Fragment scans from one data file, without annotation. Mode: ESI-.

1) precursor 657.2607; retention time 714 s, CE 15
• 589.272 → 100
• 657.259 → 22

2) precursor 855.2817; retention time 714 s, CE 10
• 419.154 → 100
• 413.146 → 6
• 397.171 → 3
• 413.182 → 3

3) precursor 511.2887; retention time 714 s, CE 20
• 511.288 → 100
• 247.964 → 2
• 467.088 → 1
• 494.262 → 1
• 113.023 → 1
• 193.034 → 1
• 175.023 → 1

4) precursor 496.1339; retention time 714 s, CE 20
• 194.045 → 100
• 279.098 → 56
• 216.027 → 29
• 195.048 → 6
• 280.102 → 6
• 150.055 → 3
• 113.023 → 2
• 478.104 → 2
• 217.031 → 2
• 247.964 → 2

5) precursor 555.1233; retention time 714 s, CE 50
• 162.055 → 100
• 150.055 → 81
• 184.037 → 36
• 93.033 → 26
• 194.045 → 19
• 360.069 → 18
• 113.023 → 12
• 85.028 → 9
• 300.048 → 7
• 163.058 → 6

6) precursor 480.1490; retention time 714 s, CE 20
• 216.027 → 100
• 194.045 → 94
• 480.148 → 77
• 263.113 → 40
• 434.113 → 8
• 217.031 → 7
• 195.048 → 7
• 264.116 → 3
• 277.997 → 3
• 113.023 → 3

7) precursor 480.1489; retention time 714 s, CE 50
• 150.055 → 100
• 93.034 → 31
• 216.027 → 29
• 194.045 → 23
• 198.016 → 18
• 75.008 → 13
• 85.028 → 13
• 149.047 → 11
• 247.964 → 10
• 121.028 → 9

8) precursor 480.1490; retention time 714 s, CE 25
• 194.045 → 100
• 216.027 → 97
• 263.113 → 42
• 480.149 → 14
• 150.055 → 8
• 217.031 → 7
• 195.048 → 7
• 247.964 → 5
• 434.113 → 5
• 113.023 → 4

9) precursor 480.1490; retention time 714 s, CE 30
• 194.045 → 100
• 216.027 → 93
• 263.113 → 41
• 150.055 → 22
• 247.964 → 8
• 217.031 → 7
• 195.048 → 7
• 113.023 → 6
• 434.113 → 5
• 75.008 → 4

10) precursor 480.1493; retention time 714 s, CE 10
• 480.149 → 100
• 434.113 → 4
• 194.045 → 2
• 216.027 → 2
• 263.114 → 1
• 277.998 → 1
• 435.116 → 1
• 238.010 → 1
• 434.066 → 1
• 421.172 → 1

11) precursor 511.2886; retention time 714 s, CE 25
• 511.288 → 100
• 494.262 → 5
• 247.964 → 5
• 467.088 → 3
• 227.139 → 3
• 113.023 → 2
• 477.236 → 1
• 193.034 → 1
• 284.160 → 1
• 226.119 → 1

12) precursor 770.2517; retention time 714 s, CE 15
• 419.154 → 100
• 350.088 → 70
• 113.024 → 8
• 175.025 → 6
• 193.036 → 6

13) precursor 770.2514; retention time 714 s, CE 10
• 419.154 → 100
• 350.088 → 91

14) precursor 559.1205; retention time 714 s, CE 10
• 559.119 → 100
• 453.078 → 4
• 290.047 → 2
• 162.023 → 1
• 452.970 → 1

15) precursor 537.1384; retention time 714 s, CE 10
• 162.023 → 100
• 268.065 → 24

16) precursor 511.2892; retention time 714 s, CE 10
• 511.289 → 100
• 511.076 → 2
• 511.226 → 2
• 511.001 → 1
• 511.219 → 1

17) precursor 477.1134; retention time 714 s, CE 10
• 477.112 → 100
• 419.154 → 10
• 175.025 → 2
• 113.024 → 2
• 301.072 → 1

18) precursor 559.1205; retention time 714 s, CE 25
• 162.023 → 100
• 184.005 → 57
• 453.077 → 25
• 290.047 → 21
• 347.036 → 14
• 128.035 → 5
• 559.119 → 5

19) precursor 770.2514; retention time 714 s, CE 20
• 419.154 → 100
• 350.088 → 25
• 113.024 → 12
• 193.035 → 11
• 175.025 → 9
• 372.071 → 4

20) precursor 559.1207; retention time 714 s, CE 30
• 162.023 → 100
• 184.005 → 55
• 347.036 → 11
• 453.077 → 7
• 290.047 → 6
• 128.035 → 6
• 84.045 → 2

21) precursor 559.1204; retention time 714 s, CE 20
• 162.023 → 100
• 453.077 → 73
• 184.005 → 55
• 290.047 → 54
• 559.119 → 48
• 347.036 → 11
• 128.035 → 4
• 383.043 → 3
• 370.163 → 3

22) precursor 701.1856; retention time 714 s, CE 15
• 350.088 → 100
• 193.035 → 14
• 175.025 → 6
• 113.024 → 6

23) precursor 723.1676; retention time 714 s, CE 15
• 372.070 → 100
• 350.088 → 64
• 175.025 → 10
• 548.102 → 8
• 113.024 → 7
• 723.166 → 7
• 193.035 → 5
• 547.134 → 3
• 390.081 → 2

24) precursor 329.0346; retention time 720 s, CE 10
• 329.034 → 100
• 198.936 → 1

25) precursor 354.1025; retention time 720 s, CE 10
• 354.102 → 100

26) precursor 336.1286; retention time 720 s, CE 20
• 336.128 → 100
• 290.035 → 2
• 292.051 → 1
• 113.024 → 1
• 256.171 → 1

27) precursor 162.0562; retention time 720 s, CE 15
• 162.056 → 100
• 147.033 → 2
• 82.030 → 1

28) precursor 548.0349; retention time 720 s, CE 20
• 372.070 → 100
• 240.964 → 67
• 216.967 → 26
• 434.041 → 25
• 174.956 → 25
• 175.025 → 24
• 374.020 → 23
• 396.002 → 21
• 325.996 → 19
• 113.024 → 18

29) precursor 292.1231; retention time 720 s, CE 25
• 292.123 → 100
• 124.007 → 2
• 235.059 → 1
• 211.938 → 1
• 209.941 → 1
• 253.931 → 1
• 255.928 → 1
• 164.035 → 1
• 213.057 → 1
• 106.981 → 1

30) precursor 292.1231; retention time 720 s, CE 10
• 292.123 → 100
• 255.928 → 1
• 253.932 → 1
• 256.930 → 1
• 245.976 → 1
• 246.074 → 1

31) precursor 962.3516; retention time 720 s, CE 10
• 350.088 → 100
• 193.035 → 7

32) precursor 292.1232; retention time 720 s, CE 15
• 292.123 → 100
• 253.931 → 3
• 255.928 → 2
• 235.059 → 1
• 246.074 → 1
• 246.038 → 1
• 224.056 → 1
• 256.930 → 1

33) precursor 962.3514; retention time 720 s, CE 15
• 350.088 → 100
• 193.035 → 37
• 113.024 → 9
• 175.025 → 8
• 174.056 → 3
• 372.070 → 2

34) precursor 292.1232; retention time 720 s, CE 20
• 292.123 → 100
• 253.932 → 1
• 235.059 → 1
• 255.928 → 1
• 246.074 → 1
• 256.949 → 1
• 256.930 → 1
• 254.952 → 1
• 164.035 → 1

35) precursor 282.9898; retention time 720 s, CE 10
• 282.989 → 100
• 238.944 → 1
• 216.028 → 1
• 145.061 → 1
• 247.965 → 1

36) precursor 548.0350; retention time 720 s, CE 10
• 240.964 → 100
• 502.028 → 87
• 442.007 → 83
• 372.070 → 76
• 398.017 → 50
• 325.996 → 48
• 284.955 → 43
• 548.034 → 37
• 480.046 → 32
• 456.022 → 20

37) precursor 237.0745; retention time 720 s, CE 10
• 237.074 → 100
• 193.085 → 3
• 219.845 → 2
• 137.021 → 2
• 145.930 → 1
• 181.048 → 1
• 134.037 → 1
• 173.022 → 1
• 146.931 → 1
• 178.051 → 1

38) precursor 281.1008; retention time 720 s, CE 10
• 281.101 → 100
• 237.865 → 1
• 218.868 → 1
• 262.858 → 1
• 236.948 → 1
• 181.048 → 1

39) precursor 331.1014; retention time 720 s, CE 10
• 331.101 → 100
• 263.114 → 82
• 264.117 → 9
• 286.069 → 2
• 264.089 → 2

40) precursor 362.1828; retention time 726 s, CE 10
• 362.182 → 100
• 362.157 → 1

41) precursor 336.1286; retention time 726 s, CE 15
• 336.128 → 100
• 290.034 → 1
• 292.050 → 1
• 113.024 → 1

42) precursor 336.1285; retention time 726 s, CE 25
• 336.128 → 100
• 256.171 → 2
• 290.035 → 2
• 113.024 → 1
• 292.050 → 1
• 79.957 → 1

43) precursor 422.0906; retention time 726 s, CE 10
• 354.102 → 100
• 422.088 → 45

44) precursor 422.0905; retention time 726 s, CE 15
• 354.102 → 100
• 422.086 → 4
• 113.024 → 2

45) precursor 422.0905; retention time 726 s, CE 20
• 354.102 → 100
• 113.024 → 3

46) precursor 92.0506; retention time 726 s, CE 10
• 92.050 → 100
• 92.026 → 3
• 91.931 → 1

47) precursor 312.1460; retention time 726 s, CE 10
• 312.145 → 100
• 199.098 → 8
• 245.049 → 2
• 174.956 → 1
• 266.852 → 1
• 181.974 → 1
• 284.054 → 1
• 256.867 → 1
• 182.977 → 1
• 200.965 → 1

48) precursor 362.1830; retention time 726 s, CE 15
• 362.182 → 100
• 113.024 → 1

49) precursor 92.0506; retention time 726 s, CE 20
• 92.050 → 100
• 65.014 → 1

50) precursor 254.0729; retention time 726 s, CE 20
• 254.072 → 100
• 96.960 → 11
• 209.941 → 11
• 158.951 → 2
• 186.113 → 2
• 74.024 → 1
• 139.889 → 1
• 211.988 → 1
• 199.957 → 1
• 234.932 → 1

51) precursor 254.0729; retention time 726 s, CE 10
• 254.072 → 100
• 209.941 → 3
• 185.895 → 1
• 186.113 → 1

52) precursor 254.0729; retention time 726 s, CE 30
• 96.960 → 100
• 254.072 → 44
• 209.941 → 12
• 199.957 → 11
• 158.951 → 6
• 74.025 → 5
• 210.015 → 3
• 175.040 → 3
• 216.922 → 3
• 139.889 → 2

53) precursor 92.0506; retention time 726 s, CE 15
• 92.050 → 100
• 92.026 → 2
• 91.931 → 1

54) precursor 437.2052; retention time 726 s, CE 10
• 437.204 → 100
• 175.025 → 1
• 113.024 → 1
• 391.065 → 1

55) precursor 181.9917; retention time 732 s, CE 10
• 181.992 → 100
• 168.006 → 1

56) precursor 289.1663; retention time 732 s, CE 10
• 289.166 → 100
• 85.029 → 1
• 174.956 → 1
• 243.055 → 1
• 113.024 → 1
• 271.155 → 1

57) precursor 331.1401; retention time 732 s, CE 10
• 331.140 → 100
• 193.035 → 1
• 263.103 → 1
• 113.024 → 1

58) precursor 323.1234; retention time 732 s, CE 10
• 255.135 → 100
• 323.123 → 38
• 174.956 → 4
• 279.895 → 3

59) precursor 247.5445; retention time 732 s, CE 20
• 79.957 → 100
• 233.073 → 10
• 165.010 → 3
• 124.007 → 3
• 200.054 → 2

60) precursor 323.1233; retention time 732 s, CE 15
• 255.135 → 100
• 145.062 → 10
• 174.956 → 5
• 323.123 → 4

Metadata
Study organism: Homo sapiens
Study: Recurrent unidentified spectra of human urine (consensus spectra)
